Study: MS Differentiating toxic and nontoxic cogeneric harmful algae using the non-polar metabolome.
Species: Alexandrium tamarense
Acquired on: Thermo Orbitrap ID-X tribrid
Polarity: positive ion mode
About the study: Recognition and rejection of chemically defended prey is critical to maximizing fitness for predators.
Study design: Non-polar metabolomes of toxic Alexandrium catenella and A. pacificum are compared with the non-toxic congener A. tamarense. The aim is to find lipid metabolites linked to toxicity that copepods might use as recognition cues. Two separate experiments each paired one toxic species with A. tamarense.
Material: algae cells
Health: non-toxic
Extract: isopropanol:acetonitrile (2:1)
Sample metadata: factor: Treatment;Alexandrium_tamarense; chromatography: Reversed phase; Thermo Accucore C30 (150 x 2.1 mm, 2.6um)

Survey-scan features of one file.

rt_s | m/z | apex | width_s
529 | 1000.833 | 3.5e5 | 4
530 | 926.817 | 5.3e5 | 4
530 | 1123.888 | 3.4e5 | 11
531 | 1173.903 | 3.5e5 | 11
531 | 900.802 | 1.1e6 | 4
531 | 883.764 | 4.1e5 | 4
531 | 1547.371 | 3.2e5 | 3
532 | 946.880 | 2.0e6 | 5
532 | 960.895 | 1.4e6 | 4
532 | 1168.948 | 1.3e6 | 10
532 | 1118.932 | 1.0e6 | 11
532 | 904.833 | 4.9e5 | 5
532 | 908.807 | 4.4e5 | 5
532 | 1246.018 | 4.1e5 | 6
532 | 962.902 | 3.5e5 | 4
532 | 906.849 | 7.7e5 | 6
532 | 871.715 | 7.2e5 | 7
532 | 952.869 | 6.6e5 | 5
532 | 888.750 | 6.4e5 | 6
532 | 1714.509 | 3.6e5 | 3
533 | 1688.493 | 1.9e6 | 3
533 | 1709.553 | 6.1e5 | 4
533 | 832.776 | 8.7e5 | 4
533 | 923.729 | 7.1e5 | 4
533 | 892.833 | 5.6e5 | 5
533 | 577.519 | 5.4e5 | 5
533 | 1657.522 | 5.3e5 | 3
533 | 966.885 | 4.9e5 | 5
533 | 1247.022 | 4.6e5 | 4
533 | 1662.478 | 4.0e5 | 4
533 | 1575.402 | 3.7e5 | 3
534 | 887.746 | 9.0e5 | 6
534 | 872.719 | 5.2e5 | 6
534 | 551.503 | 4.8e5 | 4
535 | 829.726 | 1.7e6 | 5
535 | 894.849 | 1.6e6 | 5
535 | 908.864 | 1.1e6 | 5
535 | 1121.951 | 1.1e6 | 8
535 | 742.650 | 7.1e5 | 4
535 | 1502.311 | 6.8e5 | 3
535 | 936.838 | 5.0e5 | 4
535 | 1126.907 | 3.5e5 | 7
535 | 173.448 | 3.3e5 | 7
535 | 1389.218 | 3.1e5 | 4
535 | 977.836 | 3.1e5 | 4
535 | 1497.355 | 4.0e5 | 3
535 | 886.822 | 3.2e5 | 4
535 | 1101.903 | 3.1e5 | 5
536 | 1316.127 | 7.1e5 | 4
536 | 1096.948 | 6.9e5 | 4
536 | 1026.849 | 3.1e5 | 4
536 | 1311.172 | 1.8e6 | 3
536 | 664.603 | 1.4e6 | 4
536 | 1120.948 | 1.2e6 | 7
536 | 1146.963 | 6.8e5 | 16
536 | 369.352 | 4.9e5 | 4
536 | 937.841 | 3.2e5 | 4
537 | 1003.852 | 3.1e5 | 6
538 | 878.808 | 1.7e6 | 4
538 | 1170.963 | 1.3e6 | 8
538 | 961.899 | 8.8e5 | 5
538 | 1125.903 | 4.8e5 | 8
538 | 881.757 | 2.2e6 | 5
538 | 1198.994 | 4.1e5 | 5
538 | 948.887 | 3.9e5 | 4
538 | 978.864 | 3.2e5 | 4
539 | 1175.919 | 5.3e5 | 8
541 | 1156.927 | 7.3e5 | 4
543 | 1094.932 | 3.2e5 | 13
543 | 226.951 | 4.8e5 | 29
545 | 1028.864 | 4.4e5 | 4
545 | 978.848 | 1.4e6 | 5
545 | 983.804 | 3.5e5 | 4
546 | 986.911 | 9.7e5 | 4
546 | 1196.979 | 4.3e5 | 11
546 | 907.773 | 1.7e6 | 4
546 | 972.895 | 1.3e6 | 4
546 | 1036.927 | 7.2e5 | 5
547 | 957.788 | 1.7e6 | 4
547 | 1022.911 | 1.2e6 | 4
547 | 1072.948 | 4.3e5 | 8
547 | 1096.948 | 3.5e5 | 9
547 | 1127.919 | 3.0e5 | 11
548 | 1046.932 | 3.5e5 | 5
549 | 782.760 | 1.2e6 | 4
549 | 1172.979 | 8.7e5 | 10
549 | 787.715 | 5.1e5 | 4
549 | 852.838 | 4.2e5 | 4
549 | 866.854 | 3.6e5 | 4
550 | 1098.964 | 1.4e6 | 4
550 | 1103.919 | 6.1e5 | 4
550 | 1169.042 | 4.9e5 | 5
550 | 1148.979 | 1.7e6 | 5
550 | 1004.864 | 1.0e6 | 5
550 | 1153.935 | 7.1e5 | 5
551 | 1219.058 | 3.9e5 | 6
551 | 1233.073 | 3.6e5 | 4
551 | 1183.057 | 3.2e5 | 4
551 | 393.298 | 4.2e5 | 32
551 | 834.791 | 4.1e5 | 4
552 | 1054.880 | 5.7e5 | 4
555 | 1495.297 | 1.7e6 | 3
555 | 1500.253 | 6.5e5 | 4
555 | 761.621 | 6.1e5 | 5
555 | 1222.995 | 7.2e5 | 11
556 | 1405.250 | 4.6e5 | 3
557 | 1124.978 | 5.6e5 | 6
557 | 948.896 | 3.1e6 | 4
557 | 883.772 | 3.0e6 | 4
557 | 962.911 | 2.4e6 | 4
557 | 928.833 | 1.3e6 | 4
557 | 906.849 | 3.1e5 | 3
558 | 910.822 | 7.2e5 | 4
558 | 1174.995 | 6.2e5 | 11
558 | 666.619 | 4.2e5 | 3
558 | 1315.203 | 3.6e5 | 3
558 | 1263.172 | 3.4e5 | 3
558 | 1030.880 | 2.0e6 | 4
558 | 1080.895 | 7.6e5 | 4
558 | 922.880 | 7.2e5 | 4
558 | 857.757 | 5.4e5 | 4
558 | 936.896 | 5.0e5 | 4
559 | 1072.948 | 3.5e5 | 4
560 | 1006.895 | 1.6e6 | 4
560 | 1355.234 | 3.7e5 | 3
560 | 1048.948 | 1.9e6 | 4
560 | 1053.903 | 6.0e5 | 4
560 | 1076.972 | 3.4e5 | 4
561 | 706.650 | 7.3e5 | 4
561 | 1119.026 | 4.3e5 | 4
561 | 1133.042 | 3.2e5 | 4
561 | 1395.266 | 8.3e5 | 3
561 | 974.911 | 4.3e5 | 4
561 | 988.927 | 3.8e5 | 4
561 | 909.788 | 3.6e5 | 4
562 | 1122.964 | 1.1e6 | 9
562 | 1184.958 | 4.5e5 | 3
563 | 1100.979 | 2.0e6 | 4
563 | 1105.935 | 4.6e5 | 5
563 | 1171.058 | 4.4e5 | 4
563 | 1185.073 | 3.6e5 | 4
564 | 1150.995 | 1.2e6 | 7
564 | 822.713 | 4.0e5 | 3
565 | 1124.979 | 1.2e6 | 5
565 | 1123.967 | 9.3e5 | 9
565 | 1143.026 | 3.3e5 | 4
565 | 1126.995 | 2.3e6 | 4
565 | 1072.948 | 1.6e6 | 3
565 | 1181.966 | 7.3e5 | 3
565 | 1006.880 | 6.4e5 | 3
565 | 1247.089 | 5.7e5 | 4
565 | 1203.026 | 5.4e5 | 3
565 | 1131.950 | 5.3e5 | 4
566 | 1000.927 | 1.3e6 | 4
566 | 935.804 | 9.5e5 | 3
566 | 1014.943 | 8.5e5 | 4
566 | 954.849 | 8.2e5 | 3
566 | 836.807 | 6.3e5 | 4
566 | 1050.943 | 5.9e5 | 4
566 | 985.820 | 5.8e5 | 3
566 | 1197.073 | 4.8e5 | 4
566 | 1064.958 | 4.8e5 | 3
566 | 1261.105 | 4.3e5 | 3
566 | 1211.089 | 4.2e5 | 3
566 | 880.869 | 7.5e5 | 3
566 | 815.747 | 5.1e5 | 4
566 | 864.838 | 3.7e5 | 3
567 | 1032.896 | 1.4e6 | 4
567 | 894.885 | 5.6e5 | 3
567 | 1303.058 | 4.8e5 | 5
567 | 1253.042 | 4.4e5 | 4
568 | 1098.964 | 5.0e5 | 7
570 | 956.864 | 1.8e6 | 3
570 | 911.804 | 5.9e5 | 3
570 | 1102.995 | 2.0e6 | 4
570 | 976.927 | 9.7e5 | 3
570 | 990.943 | 8.4e5 | 3
570 | 1161.073 | 6.1e5 | 3
570 | 1173.073 | 3.6e5 | 3
571 | 880.833 | 2.8e6 | 4
571 | 806.796 | 1.8e6 | 3
571 | 1147.058 | 8.0e5 | 3
571 | 1081.935 | 5.7e5 | 3
571 | 1022.932 | 3.1e5 | 3
571 | 950.911 | 4.3e5 | 4
571 | 1074.964 | 3.2e5 | 3
571 | 964.927 | 3.1e5 | 4
572 | 1319.235 | 9.7e5 | 3
572 | 1359.266 | 5.1e5 | 3
572 | 472.436 | 4.8e5 | 169
572 | 932.864 | 2.7e6 | 4
572 | 1129.011 | 1.6e6 | 4
572 | 770.681 | 1.0e6 | 4
572 | 1002.943 | 3.6e5 | 3
572 | 982.880 | 3.4e5 | 6
572 | 372.319 | 3.4e5 | 131
573 | 836.728 | 1.9e6 | 3
573 | 1293.219 | 1.1e6 | 3
573 | 1179.026 | 1.1e6 | 3
573 | 1100.979 | 2.4e6 | 4
573 | 1150.995 | 1.2e6 | 4
573 | 369.352 | 6.6e5 | 4
573 | 1333.250 | 4.3e5 | 3
573 | 1171.058 | 3.7e5 | 4
573 | 366.264 | 3.4e5 | 137
574 | 1267.203 | 9.7e5 | 3
574 | 1185.073 | 3.7e5 | 3
575 | 392.288 | 1.6e6 | 151
575 | 1034.911 | 1.5e6 | 4
575 | 458.420 | 9.2e5 | 167
575 | 448.327 | 5.8e5 | 192
575 | 1028.958 | 1.6e6 | 4
575 | 1042.974 | 1.3e6 | 4
575 | 1078.974 | 1.3e6 | 3
575 | 1092.989 | 1.0e6 | 3
575 | 1013.851 | 8.7e5 | 3
575 | 963.835 | 8.7e5 | 3
575 | 480.396 | 4.9e5 | 154
576 | 838.822 | 4.0e5 | 4
578 | 1105.010 | 1.7e6 | 4
578 | 1131.026 | 1.4e6 | 4
578 | 1175.089 | 4.2e5 | 4
578 | 1189.104 | 3.3e5 | 4
578 | 1201.104 | 3.2e5 | 4
579 | 1004.958 | 7.2e5 | 3
579 | 1018.974 | 6.1e5 | 3
579 | 939.835 | 3.5e5 | 3
580 | 908.864 | 2.4e6 | 3
580 | 978.943 | 3.6e5 | 4
580 | 992.958 | 3.5e5 | 4
581 | 1241.021 | 3.9e5 | 4
581 | 960.895 | 3.1e6 | 3
581 | 338.342 | 7.7e5 | 151
581 | 1030.974 | 4.8e5 | 3
581 | 1044.989 | 3.9e5 | 3
584 | 1133.042 | 4.1e5 | 4
584 | 1088.958 | 4.1e5 | 3
584 | 892.812 | 3.4e5 | 4
585 | 1334.270 | 3.2e5 | 3
588 | 1047.005 | 5.4e5 | 3
588 | 279.159 | 1.1e6 | 151
588 | 1032.989 | 7.3e5 | 3
588 | 936.896 | 5.9e5 | 4
588 | 967.866 | 3.6e5 | 3
588 | 968.870 | 3.5e5 | 3
591 | 894.828 | 3.6e5 | 4
591 | 964.905 | 3.2e5 | 3
593 | 205.086 | 3.3e5 | 148
601 | 226.951 | 3.4e5 | 15
606 | 473.431 | 4.0e5 | 156
611 | 1301.166 | 4.0e5 | 4
612 | 493.408 | 1.6e6 | 167
617 | 464.373 | 5.0e5 | 195
641 | 494.411 | 3.3e5 | 144
663 | 430.914 | 4.6e5 | 57
666 | 414.270 | 8.9e5 | 106
679 | 383.204 | 3.2e5 | 103
681 | 750.559 | 9.7e5 | 28
681 | 764.574 | 6.7e5 | 169
681 | 822.755 | 4.9e5 | 2
681 | 848.771 | 4.1e5 | 3
700 | 393.297 | 5.9e5 | 91
702 | 800.604 | 1.5e6 | 2
702 | 912.729 | 3.8e5 | 2
703 | 301.141 | 1.6e6 | 108
703 | 429.240 | 3.4e5 | 51
705 | 700.627 | 6.3e5 | 2
705 | 974.813 | 5.5e5 | 7
705 | 1110.788 | 5.4e5 | 6
705 | 705.583 | 4.7e5 | 2
705 | 158.964 | 4.5e5 | 3
705 | 822.755 | 4.3e5 | 2
705 | 896.770 | 4.0e5 | 2
705 | 868.739 | 3.8e5 | 2
705 | 800.604 | 1.7e6 | 3
705 | 814.619 | 1.5e6 | 3
705 | 770.851 | 9.9e5 | 7
705 | 838.838 | 9.3e5 | 7
705 | 786.588 | 3.7e5 | 3
705 | 922.786 | 3.6e5 | 3
705 | 850.786 | 3.6e5 | 2
705 | 436.342 | 3.5e5 | 8
705 | 848.770 | 3.4e5 | 2
706 | 226.951 | 2.4e6 | 6
706 | 430.914 | 1.9e6 | 7
706 | 498.901 | 1.5e6 | 7
706 | 566.889 | 1.4e6 | 7
706 | 634.876 | 1.3e6 | 6
706 | 362.926 | 1.2e6 | 6
706 | 702.864 | 1.2e6 | 7
706 | 906.826 | 9.0e5 | 6
706 | 1042.801 | 5.9e5 | 6
706 | 1178.775 | 4.9e5 | 4
711 | 800.604 | 2.8e6 | 3
711 | 814.619 | 1.2e6 | 3
711 | 772.572 | 9.4e5 | 4
711 | 872.604 | 5.2e5 | 5
711 | 786.588 | 3.8e5 | 3
